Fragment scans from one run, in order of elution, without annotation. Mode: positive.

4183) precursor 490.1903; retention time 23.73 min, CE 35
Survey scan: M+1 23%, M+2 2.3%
m/z 311.2656 : 3, 456.1959 : 8, 472.2944 : 4, 473.3601 : 12, 474.2442 : 100.

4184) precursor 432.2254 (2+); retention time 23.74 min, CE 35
m/z 351.3433 : 4, 390.2942 : 100, 390.9076 : 3, 405.3059 : 67, 414.2401 : 61, 423.2318 : 36.

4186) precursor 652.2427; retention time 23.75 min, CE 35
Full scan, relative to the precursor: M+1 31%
m/z 310.1528 : 10, 472.2482 : 29, 490.0732 : 6, 616.1262 : 12, 634.2148 : 100.

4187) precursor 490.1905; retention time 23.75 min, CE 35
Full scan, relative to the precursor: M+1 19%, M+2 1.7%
m/z 311.2229 : 4, 312.2407 : 5, 456.2684 : 4, 472.3660 : 6, 473.2405 : 43, 474.2947 : 100.

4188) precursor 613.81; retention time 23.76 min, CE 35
m/z 298.0527 : 7, 348.2463 : 10, 355.8492 : 5, 374.0454 : 9, 397.8444 : 7, 416.0518 : 3, 424.9874 : 16, 428.3339 : 6, 433.3640 : 8, 450.6940 : 12, 480.8036 : 5, 482.1251 : 11, 495.0734 : 11, 518.5936 : 5, 522.8109 : 17, 524.2838 : 15, 526.7094 : 34, 529.3770 : 4, 575.0579 : 7, 577.0510 : 5, 586.4998 : 10, 595.4688 : 100, 596.3532 : 63.

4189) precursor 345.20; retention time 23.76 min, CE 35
m/z 183.1689 : 10, 244.1410 : 51, 262.0687 : 100, 327.2663 : 6.

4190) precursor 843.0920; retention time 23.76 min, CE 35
m/z 232.8206 : 90, 723.0092 : 100, 740.4003 : 23, 750.4805 : 15, 801.3954 : 13, 825.4354 : 11.

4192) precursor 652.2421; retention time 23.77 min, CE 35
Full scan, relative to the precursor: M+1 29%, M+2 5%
m/z 310.2232 : 8, 472.2414 : 23, 490.2244 : 7, 616.2828 : 13, 634.3305 : 100.

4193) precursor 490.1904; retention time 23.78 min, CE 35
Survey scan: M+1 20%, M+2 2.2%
m/z 311.1447 : 6, 455.1208 : 4, 473.1982 : 100.

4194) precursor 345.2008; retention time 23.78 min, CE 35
m/z 183.0602 : 8, 244.1911 : 57, 255.1458 : 3, 262.1115 : 100, 327.2696 : 8.

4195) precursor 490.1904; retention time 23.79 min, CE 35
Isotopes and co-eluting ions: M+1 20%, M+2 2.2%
m/z 311.2238 : 5, 401.3469 : 3, 446.2538 : 8, 474.1785 : 100.

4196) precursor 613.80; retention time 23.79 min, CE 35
m/z 277.2429 : 13, 384.2066 : 8, 413.3092 : 9, 415.3522 : 12, 433.1356 : 25, 483.9823 : 10, 497.0414 : 12, 523.1852 : 11, 553.5911 : 14, 567.9016 : 21, 569.2065 : 34, 595.2991 : 54, 596.3524 : 100.

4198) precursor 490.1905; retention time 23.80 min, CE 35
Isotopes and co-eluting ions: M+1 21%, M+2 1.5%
m/z 310.1249 : 4, 311.2436 : 7, 455.2244 : 3, 472.2467 : 26, 473.2904 : 100.

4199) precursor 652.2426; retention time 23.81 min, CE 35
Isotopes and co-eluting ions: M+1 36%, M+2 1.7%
m/z 310.1777 : 9, 472.3221 : 24, 490.2368 : 10, 616.2567 : 14, 634.2763 : 100.

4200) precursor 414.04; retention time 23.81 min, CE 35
m/z 282.1484 : 4, 294.1389 : 15, 306.0851 : 8, 324.0225 : 100, 378.1484 : 5, 396.2845 : 14, 397.2486 : 4, 405.3423 : 12.

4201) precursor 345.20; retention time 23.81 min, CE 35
m/z 183.2145 : 8, 244.0883 : 65, 262.0928 : 100, 327.1979 : 8.

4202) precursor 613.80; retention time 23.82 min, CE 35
m/z 215.9865 : 6, 278.3368 : 6, 344.3809 : 5, 360.4214 : 7, 361.1462 : 5, 367.3163 : 13, 397.6979 : 8, 414.3275 : 9, 432.1535 : 13, 433.3399 : 30, 443.1862 : 15, 452.2812 : 32, 470.4239 : 9, 482.3728 : 5, 484.3091 : 16, 487.2533 : 12, 523.7987 : 8, 529.2360 : 9, 535.7521 : 6, 548.2293 : 6, 559.2281 : 22, 564.9974 : 6, 567.0464 : 18, 577.3431 : 10, 585.2853 : 5, 589.7238 : 22, 595.0761 : 61, 596.1663 : 100.

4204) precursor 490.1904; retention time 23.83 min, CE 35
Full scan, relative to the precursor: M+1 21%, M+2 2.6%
m/z 310.1895 : 4, 311.1654 : 7, 455.2662 : 4, 472.4089 : 24, 473.2992 : 100.

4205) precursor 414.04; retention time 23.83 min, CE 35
m/z 236.0897 : 18, 251.1576 : 4, 294.0058 : 29, 305.9580 : 5, 324.1384 : 100, 348.1987 : 7, 378.3300 : 6, 395.3104 : 10, 396.2958 : 14, 404.1038 : 4, 405.1299 : 7.

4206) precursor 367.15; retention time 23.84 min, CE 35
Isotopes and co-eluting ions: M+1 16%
m/z 188.0437 : 20, 204.9951 : 100, 229.1708 : 13, 247.1314 : 34, 271.1208 : 8, 276.3062 : 6, 296.3313 : 3, 313.2174 : 4, 331.1100 : 18, 349.0966 : 54, 350.2192 : 14, 357.6693 : 15.

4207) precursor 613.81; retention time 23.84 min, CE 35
m/z 166.8054 : 16, 355.1645 : 8, 374.4389 : 13, 396.3347 : 31, 451.3964 : 12, 452.3003 : 100, 473.2097 : 13, 518.1166 : 12, 523.4133 : 10, 535.3078 : 5, 553.4575 : 44, 569.3729 : 42, 570.6096 : 32, 576.9760 : 23, 595.2197 : 96, 596.2517 : 67, 606.0060 : 6.

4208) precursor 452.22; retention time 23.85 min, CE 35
m/z 290.2413 : 4, 362.1716 : 4, 368.2937 : 29, 398.1456 : 14, 415.9642 : 4, 434.1561 : 100.

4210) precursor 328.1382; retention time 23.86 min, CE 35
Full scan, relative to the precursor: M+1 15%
m/z 292.1094 : 6, 310.1220 : 100.

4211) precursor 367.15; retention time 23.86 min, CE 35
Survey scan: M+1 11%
m/z 188.0907 : 25, 205.0638 : 100, 229.1350 : 12, 230.0663 : 6, 247.0844 : 28, 254.2012 : 5, 271.1912 : 7, 276.2013 : 5, 296.2134 : 3, 331.1223 : 12, 349.0059 : 57, 350.2647 : 15, 357.7006 : 27, 358.3954 : 4.

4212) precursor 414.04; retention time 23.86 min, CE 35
m/z 236.1159 : 4, 294.0170 : 18, 306.1158 : 5, 324.0673 : 100, 333.3961 : 5, 347.8919 : 4, 378.2667 : 4, 395.3435 : 19, 396.1544 : 30.

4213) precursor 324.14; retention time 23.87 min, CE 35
m/z 232.1029 : 4, 234.1732 : 10, 244.1489 : 9, 246.2032 : 12, 250.1663 : 14, 262.2386 : 7, 264.1929 : 4, 268.1622 : 100, 270.2318 : 4, 276.1886 : 3, 278.1561 : 6, 288.1378 : 22, 306.2268 : 26.

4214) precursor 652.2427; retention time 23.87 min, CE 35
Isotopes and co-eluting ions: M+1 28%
m/z 310.1310 : 6, 311.1216 : 5, 472.2082 : 7, 473.2461 : 18, 491.1631 : 7, 617.2786 : 15, 634.6340 : 22, 635.3505 : 100.

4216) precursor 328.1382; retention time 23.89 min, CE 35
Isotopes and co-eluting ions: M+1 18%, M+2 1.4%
m/z 292.2260 : 6, 310.1355 : 100.

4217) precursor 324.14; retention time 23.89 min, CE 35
m/z 202.0888 : 6, 218.1595 : 4, 224.2059 : 5, 234.0469 : 7, 244.2234 : 11, 246.1020 : 14, 250.2092 : 22, 260.2318 : 4, 262.1926 : 6, 264.1969 : 5, 268.2477 : 100, 276.2136 : 5, 278.1073 : 7, 288.1605 : 25, 306.1842 : 32.

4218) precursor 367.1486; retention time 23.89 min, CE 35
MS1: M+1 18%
m/z 188.0793 : 25, 205.0260 : 100, 229.1493 : 14, 230.2166 : 4, 247.1173 : 40, 271.1114 : 10, 276.0913 : 8, 295.7684 : 3, 313.0886 : 4, 331.1743 : 15, 332.2440 : 3, 349.0332 : 67, 350.1820 : 11, 357.6583 : 36.

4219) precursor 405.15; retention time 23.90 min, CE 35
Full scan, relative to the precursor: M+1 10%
m/z 164.0632 : 3, 225.0947 : 29, 242.9902 : 48, 369.1112 : 11, 385.0341 : 15, 387.2033 : 100.

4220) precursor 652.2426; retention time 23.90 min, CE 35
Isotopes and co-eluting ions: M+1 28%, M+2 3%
m/z 282.1826 : 4, 309.9105 : 5, 311.2159 : 3, 472.2150 : 7, 473.3624 : 24, 491.0281 : 13, 599.1995 : 7, 617.2100 : 16, 634.5474 : 22, 635.3246 : 100.

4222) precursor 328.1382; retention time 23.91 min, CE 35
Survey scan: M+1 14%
m/z 292.1866 : 6, 310.1451 : 100.

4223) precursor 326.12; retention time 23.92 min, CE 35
m/z 127.8490 : 3, 162.8910 : 5, 164.0164 : 19, 198.0880 : 11, 234.2675 : 6, 236.1084 : 7, 254.0929 : 5, 259.8798 : 11, 266.1258 : 3, 268.1909 : 14, 269.1972 : 62, 270.2469 : 13, 272.2021 : 19, 280.1143 : 7, 289.1886 : 6, 289.9540 : 100, 290.9705 : 7, 298.0852 : 3, 308.0698 : 79.

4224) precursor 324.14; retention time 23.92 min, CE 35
m/z 202.2360 : 5, 212.0825 : 5, 218.2209 : 5, 224.1738 : 7, 228.1964 : 4, 234.2494 : 7, 244.1487 : 15, 246.1401 : 19, 250.1878 : 25, 260.2581 : 4, 262.1698 : 8, 264.1940 : 8, 268.1442 : 100, 270.1747 : 3, 276.1967 : 5, 278.1931 : 12, 288.1656 : 37, 306.1417 : 38.

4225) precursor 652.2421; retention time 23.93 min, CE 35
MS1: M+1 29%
m/z 244.1513 : 3, 310.3524 : 9, 311.2708 : 4, 472.2803 : 6, 473.3824 : 30, 491.2531 : 13, 617.3465 : 14, 634.6612 : 24, 635.3292 : 100.

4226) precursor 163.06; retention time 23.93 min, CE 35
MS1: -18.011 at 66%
m/z 84.9563 : 3, 114.9767 : 6, 116.9736 : 81, 134.9114 : 19, 144.9925 : 100.

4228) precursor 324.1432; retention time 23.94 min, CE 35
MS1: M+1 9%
m/z 162.8830 : 7, 163.8280 : 6, 193.9925 : 5, 197.9436 : 5, 223.8669 : 6, 234.1358 : 9, 248.2174 : 4, 251.2492 : 5, 252.2432 : 3, 253.8997 : 8, 268.2444 : 7, 269.3001 : 50, 272.1408 : 18, 280.0183 : 7, 289.8279 : 100, 291.0593 : 3, 308.2547 : 31.

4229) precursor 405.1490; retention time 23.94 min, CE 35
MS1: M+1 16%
m/z 225.1345 : 23, 243.0686 : 40, 369.1096 : 14, 385.1044 : 8, 387.1689 : 100.

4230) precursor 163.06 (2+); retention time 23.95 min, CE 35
m/z 84.8987 : 4, 102.9502 : 3, 106.8733 : 4, 114.9465 : 8, 116.9280 : 71, 126.9688 : 15, 134.9994 : 18, 144.9381 : 100.

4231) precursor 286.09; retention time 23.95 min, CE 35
m/z 106.0312 : 3, 123.9151 : 30, 127.0355 : 3, 231.9197 : 3, 250.1146 : 100, 268.0481 : 70, 276.7843 : 10.

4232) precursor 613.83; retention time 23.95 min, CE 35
m/z 288.2954 : 7, 397.2916 : 12, 433.0922 : 72, 433.8748 : 22, 439.3463 : 12, 452.4537 : 29, 464.0338 : 13, 480.4067 : 13, 488.0135 : 7, 523.3162 : 47, 559.3447 : 33, 560.2313 : 6, 566.1299 : 100, 571.3840 : 28, 579.0068 : 9, 595.2260 : 88, 596.4313 : 29, 601.4947 : 58.

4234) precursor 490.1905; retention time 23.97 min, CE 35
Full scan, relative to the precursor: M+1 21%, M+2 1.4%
m/z 310.2069 : 10, 454.2926 : 5, 472.2737 : 100.

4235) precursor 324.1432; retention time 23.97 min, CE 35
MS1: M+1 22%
m/z 115.9872 : 5, 164.0017 : 8, 194.1848 : 11, 198.1369 : 7, 218.1019 : 6, 236.0953 : 11, 244.1176 : 5, 246.0245 : 5, 248.1486 : 8, 259.2573 : 5, 259.9893 : 12, 262.3111 : 4, 266.1101 : 4, 268.1472 : 18, 269.2609 : 74, 270.1758 : 13, 272.0962 : 27, 280.0984 : 5, 289.9233 : 100, 291.0209 : 8, 308.0290 : 60, 308.8725 : 5.

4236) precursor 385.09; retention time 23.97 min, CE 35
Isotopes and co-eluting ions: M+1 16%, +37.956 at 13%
m/z 259.0575 : 18, 265.1172 : 7, 277.0136 : 26, 289.0609 : 3, 294.9116 : 80, 301.0097 : 3, 306.9124 : 6, 325.0478 : 37, 349.0502 : 35, 367.0883 : 100.

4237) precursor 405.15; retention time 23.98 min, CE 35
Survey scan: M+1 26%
m/z 163.9920 : 6, 225.0891 : 31, 243.1169 : 52, 369.1559 : 18, 385.1645 : 17, 387.1703 : 100.

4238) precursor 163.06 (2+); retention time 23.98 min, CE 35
m/z 84.8075 : 7, 97.0445 : 4, 98.9247 : 3, 102.7676 : 4, 106.9474 : 6, 114.9444 : 6, 116.9111 : 100, 126.9172 : 10, 134.9046 : 15, 144.9734 : 98.

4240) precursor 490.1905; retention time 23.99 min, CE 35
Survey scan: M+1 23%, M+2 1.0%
m/z 310.1827 : 8, 454.2084 : 6, 472.2309 : 100.

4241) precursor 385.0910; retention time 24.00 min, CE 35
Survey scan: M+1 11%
m/z 258.9294 : 8, 265.0293 : 4, 277.0428 : 33, 294.8700 : 61, 307.0582 : 7, 325.0486 : 53, 330.9206 : 6, 336.8961 : 13, 349.2142 : 26, 366.9355 : 100.

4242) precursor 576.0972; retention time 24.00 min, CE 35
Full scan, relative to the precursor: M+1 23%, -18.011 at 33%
m/z 314.2828 : 9, 319.0875 : 5, 320.9885 : 7, 324.2795 : 10, 339.7275 : 3, 356.3558 : 5, 362.7863 : 4, 377.8107 : 4, 396.1007 : 7, 426.0258 : 6, 441.3573 : 8, 444.3068 : 6, 476.3459 : 10, 486.0894 : 61, 494.2355 : 13, 512.2717 : 15, 521.7666 : 10, 522.7002 : 6, 527.9621 : 4, 533.5894 : 3, 557.2370 : 36, 558.0410 : 100, 562.2346 : 35, 567.3922 : 20.

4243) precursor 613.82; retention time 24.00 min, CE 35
m/z 234.9659 : 5, 286.0628 : 15, 288.1802 : 9, 295.9746 : 10, 310.1261 : 19, 335.0803 : 13, 347.8672 : 6, 372.3146 : 10, 386.1361 : 7, 416.3437 : 20, 424.0244 : 13, 433.0833 : 49, 434.0309 : 10, 441.9619 : 49, 452.3722 : 38, 457.8141 : 6, 470.1702 : 5, 492.5517 : 17, 523.2823 : 100, 530.9907 : 15, 550.3649 : 21, 559.4518 : 25, 571.2812 : 29, 577.1693 : 33, 595.4442 : 66, 596.3830 : 85, 604.5324 : 27, 605.5845 : 16.

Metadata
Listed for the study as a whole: food metagenome, blank sample
Mass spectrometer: LTQ-FT (Thermo Fisher Scientific)
Run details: food: Honey; organism: food metagenome
Study: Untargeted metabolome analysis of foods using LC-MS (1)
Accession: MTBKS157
